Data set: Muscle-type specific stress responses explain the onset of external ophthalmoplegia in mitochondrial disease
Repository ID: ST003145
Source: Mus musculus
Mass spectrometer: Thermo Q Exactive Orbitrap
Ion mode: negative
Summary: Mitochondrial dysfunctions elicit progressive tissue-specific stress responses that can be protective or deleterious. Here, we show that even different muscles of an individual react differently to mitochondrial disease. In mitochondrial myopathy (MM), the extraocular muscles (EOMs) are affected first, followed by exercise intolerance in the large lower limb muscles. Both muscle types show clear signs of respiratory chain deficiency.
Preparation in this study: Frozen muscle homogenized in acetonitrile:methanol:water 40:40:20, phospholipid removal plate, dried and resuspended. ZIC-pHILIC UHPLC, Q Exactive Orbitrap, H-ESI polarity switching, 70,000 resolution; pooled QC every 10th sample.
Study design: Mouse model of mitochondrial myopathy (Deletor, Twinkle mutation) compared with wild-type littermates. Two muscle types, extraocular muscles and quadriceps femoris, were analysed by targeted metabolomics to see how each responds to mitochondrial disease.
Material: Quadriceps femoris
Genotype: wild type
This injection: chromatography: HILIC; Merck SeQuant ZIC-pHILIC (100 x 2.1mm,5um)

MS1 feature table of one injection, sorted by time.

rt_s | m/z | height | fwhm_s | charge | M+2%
401 | 89.022 | 4.3e5 | 14 | - | -
405 | 56.996 | 2.3e5 | 16 | - | -
406 | 89.028 | 2.8e5 | 7 | - | -
407 | 146.046 | 7.1e6 | 7 | 1 | -
407 | 297.157 | 8.8e5 | 20 | - | -
407 | 87.045 | 2.0e5 | 7 | - | -
408 | 227.202 | 3.8e5 | 30 | - | -
411 | 178.072 | 1.2e6 | 15 | - | -
411 | 237.124 | 5.4e5 | 104 | - | -
412 | 116.072 | 8.8e5 | 16 | - | -
412 | 119.035 | 6.4e5 | 15 | - | -
412 | 60.967 | 3.9e5 | 28 | - | -
413 | 61.019 | 3.9e5 | 23 | - | -
415 | 124.991 | 3.9e6 | 6 | - | -
415 | 384.153 | 3.8e5 | 10 | - | -
415 | 143.108 | 3.3e5 | 27 | - | -
418 | 359.077 | 3.3e5 | 7 | - | -
419 | 61.006 | 7.7e6 | 8 | - | -
419 | 61.005 | 1.2e6 | 5 | - | -
419 | 60.987 | 1.1e6 | 5 | - | -
420 | 189.041 | 7.5e5 | 17 | - | -
421 | 126.987 | 2.6e5 | 10 | - | -
421 | 289.055 | 2.3e5 | 8 | - | -
422 | 268.070 | 7.0e5 | 16 | - | -
422 | 233.078 | 4.5e5 | 21 | - | -
422 | 393.072 | 4.2e5 | 9 | - | -
423 | 60.990 | 2.5e6 | 9 | - | -
423 | 60.010 | 6.8e5 | 19 | - | -
423 | 136.028 | 2.6e5 | 9 | - | -
425 | 535.154 | 4.6e6 | 15 | 1 | -
425 | 209.024 | 8.9e5 | 16 | - | -
426 | 803.239 | 6.3e5 | 9 | - | -
426 | 143.108 | 2.6e5 | 19 | - | -
427 | 85.030 | 4.7e5 | 23 | - | -
428 | 163.061 | 1.1e6 | 22 | - | -
428 | 162.077 | 5.3e5 | 23 | - | -
429 | 191.020 | 3.4e6 | 49 | - | -
429 | 129.020 | 2.3e6 | 49 | - | -
429 | 150.040 | 4.8e5 | 10 | - | -
429 | 227.202 | 2.9e5 | 22 | - | -
430 | 112.986 | 2.4e5 | 10 | - | -
433 | 192.023 | 3.2e5 | 35 | - | -
433 | 101.025 | 2.9e5 | 28 | - | -
435 | 185.022 | 4.1e5 | 9 | - | -
436 | 91.668 | 1.8e5 | 21 | - | -
439 | 75.009 | 1.8e6 | 13 | - | -
443 | 101.061 | 3.2e5 | 24 | - | -
443 | 115.077 | 2.1e5 | 8 | - | -
444 | 100.986 | 4.6e5 | 73 | - | -
444 | 226.083 | 4.5e5 | 6 | - | -
444 | 180.034 | 4.0e5 | 16 | - | -
446 | 61.005 | 5.9e6 | 5 | - | -
446 | 203.083 | 5.8e6 | 14 | 1 | -
446 | 59.996 | 5.1e5 | 118 | - | -
446 | 60.007 | 3.4e5 | 12 | - | -
446 | 155.046 | 3.0e5 | 7 | - | -
447 | 59.014 | 2.8e6 | 6 | - | -
447 | 137.036 | 6.9e5 | 12 | - | -
447 | 80.965 | 3.7e5 | 164 | - | -
448 | 89.047 | 3.0e5 | 202 | - | -
449 | 102.057 | 2.1e5 | 12 | - | -
450 | 60.997 | 1.8e6 | 13 | - | -
450 | 136.040 | 3.6e5 | 11 | - | -
451 | 199.038 | 5.4e6 | 14 | 1 | -
451 | 143.108 | 3.5e5 | 35 | - | -
454 | 59.997 | 3.6e5 | 7 | - | -
455 | 60.995 | 5.1e6 | 5 | - | -
455 | 60.999 | 1.8e6 | 6 | - | -
455 | 422.143 | 3.7e5 | 13 | - | -
455 | 128.035 | 2.1e5 | 21 | - | -
456 | 135.971 | 3.0e5 | 23 | - | -
457 | 61.006 | 7.9e6 | 8 | - | -
458 | 130.087 | 8.6e5 | 45 | - | -
458 | 89.002 | 2.6e5 | 103 | - | -
461 | 163.061 | 4.8e6 | 14 | 1 | -
461 | 222.098 | 1.1e6 | 18 | - | -
461 | 285.094 | 4.0e5 | 12 | - | -
462 | 61.045 | 4.4e5 | 7 | - | -
464 | 175.073 | 9.2e5 | 22 | - | -
466 | 171.066 | 1.1e6 | 9 | - | -
467 | 115.004 | 2.7e6 | 22 | - | -
467 | 71.014 | 1.0e6 | 15 | - | -
467 | 61.018 | 4.8e5 | 140 | - | -
467 | 227.202 | 3.5e5 | 19 | - | -
468 | 59.014 | 2.6e6 | 7 | - | -
469 | 242.078 | 5.2e6 | 13 | 1 | -
469 | 75.009 | 3.9e5 | 15 | - | -
470 | 61.006 | 3.2e6 | 12 | - | -
470 | 110.036 | 5.3e5 | 15 | - | -
471 | 152.996 | 9.9e5 | 6 | - | -
471 | 152.023 | 3.4e5 | 11 | - | -
471 | 392.150 | 2.9e5 | 9 | - | -
475 | 59.985 | 5.4e5 | 194 | - | -
476 | 59.997 | 3.1e5 | 14 | - | -
477 | 116.072 | 5.7e6 | 5 | - | -
477 | 216.099 | 4.2e5 | 15 | - | -
477 | 128.035 | 3.2e5 | 19 | - | -
478 | 93.046 | 4.7e5 | 13 | - | -
482 | 187.098 | 1.4e6 | 12 | - | -
482 | 243.062 | 8.1e5 | 11 | - | -
